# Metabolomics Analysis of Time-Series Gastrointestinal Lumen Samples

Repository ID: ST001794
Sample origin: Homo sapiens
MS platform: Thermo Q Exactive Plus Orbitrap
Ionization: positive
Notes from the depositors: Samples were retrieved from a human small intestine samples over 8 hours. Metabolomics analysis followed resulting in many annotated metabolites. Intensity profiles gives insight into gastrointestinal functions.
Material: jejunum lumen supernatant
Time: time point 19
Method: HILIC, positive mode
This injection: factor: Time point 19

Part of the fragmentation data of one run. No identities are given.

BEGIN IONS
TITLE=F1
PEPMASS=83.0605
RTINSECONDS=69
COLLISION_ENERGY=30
56.0498 22
83.0605 999
END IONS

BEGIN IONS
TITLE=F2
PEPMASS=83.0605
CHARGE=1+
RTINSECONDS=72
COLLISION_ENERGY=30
56.0499 22
83.0605 999
END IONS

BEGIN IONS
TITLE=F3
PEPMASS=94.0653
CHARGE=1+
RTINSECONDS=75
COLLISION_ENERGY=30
67.0545 10
94.0653 999
END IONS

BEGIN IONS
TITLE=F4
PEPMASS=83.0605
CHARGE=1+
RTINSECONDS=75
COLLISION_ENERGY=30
56.0498 24
83.0605 999
END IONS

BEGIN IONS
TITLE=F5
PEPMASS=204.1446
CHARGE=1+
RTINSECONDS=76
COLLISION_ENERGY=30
51.0340 9
51.0371 7
116.1094 7
144.1041 131
204.1446 999
END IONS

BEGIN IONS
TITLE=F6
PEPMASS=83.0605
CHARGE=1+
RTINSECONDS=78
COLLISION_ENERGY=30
56.0499 21
83.0605 999
END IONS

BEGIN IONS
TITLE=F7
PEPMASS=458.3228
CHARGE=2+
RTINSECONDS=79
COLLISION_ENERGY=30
71.0856 960
85.1016 591
88.8270 120
89.0597 999
92.4225 111
115.6031 138
121.0648 277
133.0864 571
165.0913 205
200.4076 178
200.4247 176
223.8512 138
360.4600 161
373.9934 141
387.1082 194
513.9914 147
717.8994 131
772.4669 181
END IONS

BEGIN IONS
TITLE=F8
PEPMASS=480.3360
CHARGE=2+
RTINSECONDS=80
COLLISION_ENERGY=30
71.0856 788
85.1013 498
87.0441 180
89.0598 999
121.0649 426
133.0862 837
165.0905 161
167.2202 89
177.1124 185
199.9225 138
211.7224 87
291.2328 148
512.7587 117
816.4919 380
817.4796 91
END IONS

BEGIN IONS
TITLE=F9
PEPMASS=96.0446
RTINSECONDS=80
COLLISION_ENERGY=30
68.0497 30
96.0446 999
END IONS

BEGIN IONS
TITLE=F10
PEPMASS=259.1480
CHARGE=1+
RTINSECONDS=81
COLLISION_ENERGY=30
51.7764 575
71.6766 753
94.2634 600
120.4405 631
130.2600 621
138.8982 680
194.0576 672
241.2000 999
END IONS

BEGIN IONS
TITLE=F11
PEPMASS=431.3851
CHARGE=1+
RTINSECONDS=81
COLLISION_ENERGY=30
81.0704 999
95.0858 843
97.1014 562
215.9678 559
228.1954 695
END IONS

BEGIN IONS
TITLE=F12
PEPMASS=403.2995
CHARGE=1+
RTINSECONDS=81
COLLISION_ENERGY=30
53.6707 865
69.6366 787
79.2139 730
82.5737 893
246.0187 999
290.5014 871
END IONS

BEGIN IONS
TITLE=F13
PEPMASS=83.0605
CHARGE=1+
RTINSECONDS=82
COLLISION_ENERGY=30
56.0499 22
83.0605 999
END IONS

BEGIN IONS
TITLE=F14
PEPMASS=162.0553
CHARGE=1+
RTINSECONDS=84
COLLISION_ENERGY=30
162.0237 6
162.0299 6
162.0553 999
162.0807 5
162.0882 9
162.0944 6
162.1274 12
END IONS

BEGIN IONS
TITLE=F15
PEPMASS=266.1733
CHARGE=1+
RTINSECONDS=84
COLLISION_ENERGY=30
266.1047 7
266.1733 999
END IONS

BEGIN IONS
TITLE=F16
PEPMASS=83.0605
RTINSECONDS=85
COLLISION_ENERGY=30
56.0499 21
83.0605 999
END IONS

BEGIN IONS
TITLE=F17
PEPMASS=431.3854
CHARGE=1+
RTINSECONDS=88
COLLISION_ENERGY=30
51.9183 401
67.0549 480
81.0702 764
93.0703 637
95.0860 999
97.1014 602
107.0859 540
204.1916 566
228.1963 578
END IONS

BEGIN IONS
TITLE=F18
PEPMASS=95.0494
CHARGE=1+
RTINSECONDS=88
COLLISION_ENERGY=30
67.0545 266
95.0494 999
END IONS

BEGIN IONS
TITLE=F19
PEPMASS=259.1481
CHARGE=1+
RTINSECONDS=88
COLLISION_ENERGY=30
53.6604 865
56.3556 778
73.5847 741
73.6491 869
80.4252 858
93.2523 851
104.2454 781
111.3827 808
115.1181 788
140.7835 860
141.2701 999
206.2501 848
END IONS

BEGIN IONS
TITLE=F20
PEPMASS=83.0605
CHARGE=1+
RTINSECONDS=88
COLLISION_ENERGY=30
56.0499 21
83.0605 999
END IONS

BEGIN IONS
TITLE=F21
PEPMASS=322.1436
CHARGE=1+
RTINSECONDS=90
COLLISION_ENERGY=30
54.0540 139
131.1629 151
199.7996 341
277.0860 999
END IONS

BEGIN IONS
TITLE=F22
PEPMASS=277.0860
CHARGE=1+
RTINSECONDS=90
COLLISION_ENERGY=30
67.0497 128
72.9418 170
175.9572 164
197.0388 999
END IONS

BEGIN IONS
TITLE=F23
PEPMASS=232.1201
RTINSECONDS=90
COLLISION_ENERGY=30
110.0603 115
152.0709 999
END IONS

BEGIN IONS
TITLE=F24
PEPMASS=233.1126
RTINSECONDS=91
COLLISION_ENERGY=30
110.0603 42
111.0637 79
152.0710 102
153.0744 999
END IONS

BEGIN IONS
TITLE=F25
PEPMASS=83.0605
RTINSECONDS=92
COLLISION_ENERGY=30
56.0499 21
83.0605 999
END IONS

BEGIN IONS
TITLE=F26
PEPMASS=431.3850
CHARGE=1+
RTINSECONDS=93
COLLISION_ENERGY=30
67.0544 480
69.0698 474
81.0699 999
83.0859 705
93.0703 569
95.0859 843
107.0860 495
133.9387 405
173.1331 698
228.1963 925
286.2583 466
END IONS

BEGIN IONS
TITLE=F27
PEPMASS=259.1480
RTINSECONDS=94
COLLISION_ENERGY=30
56.7990 823
61.1213 728
89.0274 878
105.0631 763
202.5192 999
232.3203 834
END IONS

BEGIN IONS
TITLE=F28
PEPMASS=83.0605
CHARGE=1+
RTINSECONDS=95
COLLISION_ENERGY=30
56.0499 19
83.0605 999
END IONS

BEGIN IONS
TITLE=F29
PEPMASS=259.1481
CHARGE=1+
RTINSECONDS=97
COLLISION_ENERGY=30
53.9343 392
97.0255 423
136.2356 458
141.4652 506
166.0770 522
199.5535 999
END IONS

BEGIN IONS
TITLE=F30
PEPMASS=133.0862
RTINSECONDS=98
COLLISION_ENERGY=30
50.7420 208
52.2747 220
52.2778 223
58.3872 268
61.3317 218
75.4762 232
76.7388 221
78.3498 247
84.7943 263
89.0598 999
92.4454 218
93.1162 253
END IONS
